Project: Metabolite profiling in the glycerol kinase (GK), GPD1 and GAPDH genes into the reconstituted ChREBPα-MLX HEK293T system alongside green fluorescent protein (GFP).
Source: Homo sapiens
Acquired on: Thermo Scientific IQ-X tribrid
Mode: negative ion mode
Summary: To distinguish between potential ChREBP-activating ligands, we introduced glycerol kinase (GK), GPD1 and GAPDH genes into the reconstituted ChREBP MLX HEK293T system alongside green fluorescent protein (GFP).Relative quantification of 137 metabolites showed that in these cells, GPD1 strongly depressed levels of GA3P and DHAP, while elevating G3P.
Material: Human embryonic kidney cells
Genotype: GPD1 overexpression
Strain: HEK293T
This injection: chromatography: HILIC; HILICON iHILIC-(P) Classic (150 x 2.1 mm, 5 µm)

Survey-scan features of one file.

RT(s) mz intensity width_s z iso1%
89 157.123 5.5e7 4 1 10
89 94.981 1.6e6 4 - -
89 213.149 1.5e6 4 1 12
89 89.024 1.3e6 4 - -
89 173.118 1.2e6 4 1 9
89 116.959 1.1e6 4 - -
89 129.058 1.1e6 6 - -
89 129.060 9.6e5 6 - -
89 159.102 5.8e5 4 - -
89 234.077 5.7e5 4 - -
89 177.092 5.5e5 4 - -
89 138.941 5.3e5 4 - -
89 76.970 5.1e5 4 - -
89 122.967 4.8e5 4 - -
89 200.093 4.6e5 4 - -
89 134.047 4.5e5 4 - -
89 187.134 4.5e5 4 1 13
89 190.087 3.6e5 4 - -
89 257.939 3.5e5 4 - -
89 166.054 3.4e5 4 - -
89 229.181 3.2e5 4 - -
89 255.233 3.2e5 4 1 21
89 241.144 3.1e5 4 - -
89 249.113 2.9e5 4 - -
89 227.129 2.6e5 7 - -
90 115.040 2.2e7 7 1 6
90 142.051 1.7e6 6 1 6
90 215.165 3.2e5 9 - -
92 143.108 5.8e6 6 1 9
95 112.986 1.0e6 9 - -
95 128.035 6.5e5 6 1 7
95 134.047 6.1e5 9 - -
95 124.007 5.7e5 7 - -
96 215.092 7.8e5 7 1 9
96 145.087 4.5e5 7 1 7
96 159.066 3.9e5 6 - -
96 185.118 2.8e5 12 - -
96 285.126 2.6e5 7 1 21
96 524.299 2.4e5 6 1 29
98 129.056 5.8e7 6 1 0
